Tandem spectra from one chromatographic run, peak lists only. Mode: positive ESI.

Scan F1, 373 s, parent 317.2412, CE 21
         m/e           RA
     56.0205           34
     75.0502           37
    102.1277          100
    150.1209           28
    186.8180           30

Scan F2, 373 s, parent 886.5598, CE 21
         m/e           RA
    102.8506           38
    108.9773           43
    189.0557           37
    335.1826           44
    385.2734           59
    387.2902          100

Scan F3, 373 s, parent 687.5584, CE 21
         m/e           RA
    102.1277          100
    184.0737            9
    317.2489            7
    361.0252            8
    364.9967            6
    432.0890            7
    477.9930            8
    494.0295            6
    536.6244            5
    550.8488            6
    586.4398            8
    588.4641            7
    687.5583           36

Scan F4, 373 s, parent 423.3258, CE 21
         m/e           RA
     59.0211            1
     64.8959            1
    149.0231            2
    181.0048            2
    398.9801            1
    423.3256          100

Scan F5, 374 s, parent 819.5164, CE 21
         m/e           RA
     95.9095            4
    120.9666            6
    184.0738            8
    232.9887            5
    268.7549            5
    315.0886            6
    339.2922            6
    429.2395           10
    459.2469           15
    481.2324           18
    507.2457            5
    679.8883            5
    819.5116          100

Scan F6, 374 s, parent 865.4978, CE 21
         m/e           RA
    463.2189            2
    481.2292            2
    509.2047            3
    527.2140            2
    865.4958          100

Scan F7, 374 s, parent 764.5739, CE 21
         m/e           RA
     85.0096            3
    102.1277          100
    116.0527            4
    134.8846            4
    144.8434            3
    184.0734           11
    247.7955            4
    264.0647            4
    383.9664            4
    526.6078            4
    764.5786           38

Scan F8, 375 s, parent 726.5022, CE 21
         m/e           RA
    102.1276          100
    184.0734           27
    625.3898            3
    726.5019           52

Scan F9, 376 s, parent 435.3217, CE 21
         m/e           RA
     52.8683           34
     56.4518           40
     58.4091           33
     66.8755           34
     71.0905           35
     87.6361           36
    253.3508           38
    273.7324           33
    435.3223          100

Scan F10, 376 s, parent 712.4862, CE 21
         m/e           RA
     88.1120          100
    184.0737            4
    712.4861           43

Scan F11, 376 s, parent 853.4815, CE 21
         m/e           RA
    184.0734            2
    191.1802            1
    286.9901           34
    357.0671            2
    420.7532            1
    443.9793            1
    459.5422            1
    755.5762            1
    794.1365            1
    853.4811          100

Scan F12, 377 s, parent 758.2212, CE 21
         m/e           RA
    149.0450            6
    167.0555            5
    184.0730           15
    221.0846           12
    225.0428            6
    239.0952            7
    263.7917            3
    277.0130            3
    281.0511           14
    299.0616           32
    331.9209            3
    341.0184            7
    344.9745            3
    355.0698           12
    359.0284           18
    415.0366           20
    429.0876           15
    503.1064           11
    573.4891            3
    758.2214          100

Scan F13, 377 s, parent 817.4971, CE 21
         m/e           RA
     87.9948            1
    104.0900            1
    176.9922            1
    184.0739            2
    364.2917            1
    373.7932            1
    409.9493            1
    433.2330            1
    449.9935            1
    463.2182            1
    478.7889            1
    479.2118            2
    481.2287            2
    628.9113            1
    711.5784            1
    734.4987            1
    734.6046            1
    817.4962          100

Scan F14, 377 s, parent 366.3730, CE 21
         m/e           RA
    284.2947            8
    366.3728          100

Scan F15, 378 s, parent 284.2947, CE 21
         m/e           RA
    284.0562            1
    284.2946          100

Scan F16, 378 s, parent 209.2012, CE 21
         m/e           RA
    149.0233            8
    167.0339            2
    209.2011          100

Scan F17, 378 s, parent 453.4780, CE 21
         m/e           RA
     57.9347           30
     60.0808          100
     63.9034           27
     84.1114           38
     88.1124           42
    270.0223           34
    283.2056           32
    359.7198           39

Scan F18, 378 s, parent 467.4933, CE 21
         m/e           RA
     54.0570           53
     74.0965           69
    102.1278          100
    127.1440           52
    216.1607           49
    362.3808           57
    366.3728           85
    378.0599           51
    414.0107           53

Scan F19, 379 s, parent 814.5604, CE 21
         m/e           RA
    101.9548           10
    184.0733          100
    270.2022           11
    302.3260           12
    321.9903           12
    339.2895           64
    356.2562           13
    361.2733           26
    393.1827           13
    556.9772           13
    629.5502           22
    814.5535           53

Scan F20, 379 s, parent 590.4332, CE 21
         m/e           RA
     66.0801            8
     69.9501            7
     78.0659            7
    102.1276          100
    258.1543            9
    520.2811            8
    590.4313           29

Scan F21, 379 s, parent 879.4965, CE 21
         m/e           RA
    268.9794            1
    286.9903           30
    305.0007            1
    879.4966          100

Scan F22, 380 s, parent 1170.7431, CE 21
         m/e           RA
    237.1120           55
    257.9782            3
    260.9664            4
    293.1746           56
    615.3507            3
    688.7005            3
    731.4100            4
    763.4087            5
    819.4656           12
    875.5320           15
    929.4657            8
    985.5287            8
   1041.5894            5
   1097.6517            5
   1153.7148           16
   1154.7175            4
   1170.7438          100

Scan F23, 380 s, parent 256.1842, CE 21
         m/e           RA
     88.0756            1
    194.0092            8
    256.1840          100

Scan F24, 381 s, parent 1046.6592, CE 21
         m/e           RA
    884.6066            3
   1046.6595          100

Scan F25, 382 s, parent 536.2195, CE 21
         m/e           RA
    104.1069            4
    237.0793          100
    299.0612            4
    311.0986            3
    359.0301            3
    459.1360           25
    536.2183           30

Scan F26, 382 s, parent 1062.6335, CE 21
         m/e           RA
    900.5807            1
   1062.6338          100

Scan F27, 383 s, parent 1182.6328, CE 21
         m/e           RA
   1046.6595          100
   1047.6613            9
   1182.6273           20

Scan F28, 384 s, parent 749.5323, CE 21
         m/e           RA
     88.1122            7
     91.0373            4
     97.1014            5
    127.1138            4
    161.8795            5
    184.0732           86
    185.0771           11
    299.0323            4
    304.1222            5
    304.7665            4
    313.2735          100
    339.2891           91
    675.1661            5

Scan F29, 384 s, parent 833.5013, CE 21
         m/e           RA
    184.0732            3
    221.0845            7
    355.0697           17
    356.0709           11
    514.4590           41
    638.4512           69
    697.5250          100
    833.5018           85

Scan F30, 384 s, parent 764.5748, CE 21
         m/e           RA
     88.1116            3
    102.1277          100
    184.0735           11
    434.8972            3
    575.5009            5
    697.5281            6
    764.5804           34

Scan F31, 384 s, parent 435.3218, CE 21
         m/e           RA
    133.1277           47
    267.7195           48
    351.1651           55
    435.3231          100

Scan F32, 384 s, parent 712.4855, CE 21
         m/e           RA
     88.1121          100
    712.4865           68

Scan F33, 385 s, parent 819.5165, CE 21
         m/e           RA
    141.9144            3
    184.0734            6
    277.8986            3
    291.0697            3
    366.0576            3
    449.8612            3
    459.2485            7
    481.2318           13
    507.2478            7
    616.2056            3
    819.5132          100

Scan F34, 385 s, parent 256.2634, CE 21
         m/e           RA
    194.0092            4
    256.2632          100

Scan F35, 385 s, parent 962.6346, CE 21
         m/e           RA
    102.1277            2
    205.1221            2
    219.1744            9
    259.1694            2
    295.1169            2
    443.1699           49
    444.1736            3
    499.2315           10
    555.2943           13
    563.2275           10
    591.2213           15
    601.5219            2
    609.2325           38
    611.3565            4
    647.2867            2
    665.2958            6
    667.4189            3
    703.3461            3
    721.3584            3
    962.6356          100

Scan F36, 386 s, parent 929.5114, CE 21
         m/e           RA
    286.9901           34
    305.0008            1
    793.4949            2
    929.5118          100

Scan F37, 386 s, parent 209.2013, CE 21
         m/e           RA
    149.0233            7
    167.0337            1
    209.2011          100

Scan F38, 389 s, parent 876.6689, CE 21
         m/e           RA
    102.1277          100
    339.2896           48
    819.5132           12
    876.6693           96

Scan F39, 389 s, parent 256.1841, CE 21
         m/e           RA
    194.0092            7
    256.1841          100

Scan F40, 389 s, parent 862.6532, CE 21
         m/e           RA
    146.1338            3
    178.0797            4
    184.0743            4
    251.1118            3
    252.2681            6
    264.2686           96
    282.2796           10
    316.6819            4
    334.9752            3
    339.2894           40
    424.3053            3
    432.7990            3
    490.4965            6
    502.4966           20
    504.5142            5
    516.1467            3
    519.9136            4
    520.5081           86
    521.5135            4
    538.5186           23
    601.5156            6
    602.5208           34
    682.5624            8
    720.4019            3
    844.6149           65
    862.6439          100

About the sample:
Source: Homo sapiens; human cytomegalovirus
Mass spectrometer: Thermo Orbitrap Exploris 240
Study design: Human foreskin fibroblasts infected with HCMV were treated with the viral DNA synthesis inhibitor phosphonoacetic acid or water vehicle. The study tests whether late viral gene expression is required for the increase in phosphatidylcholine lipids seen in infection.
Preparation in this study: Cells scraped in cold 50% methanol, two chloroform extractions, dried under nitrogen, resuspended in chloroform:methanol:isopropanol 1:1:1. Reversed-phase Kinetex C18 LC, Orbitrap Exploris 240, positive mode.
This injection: treatment: HCMV infection with phosphonoacetic acid; strain: primary human foreskin fibroblasts (HFF); dose: 100 ug/mL; time: 72 hours post infection; method: positive mode, reversed phase C18; material: cultured primary fibroblast cells
Data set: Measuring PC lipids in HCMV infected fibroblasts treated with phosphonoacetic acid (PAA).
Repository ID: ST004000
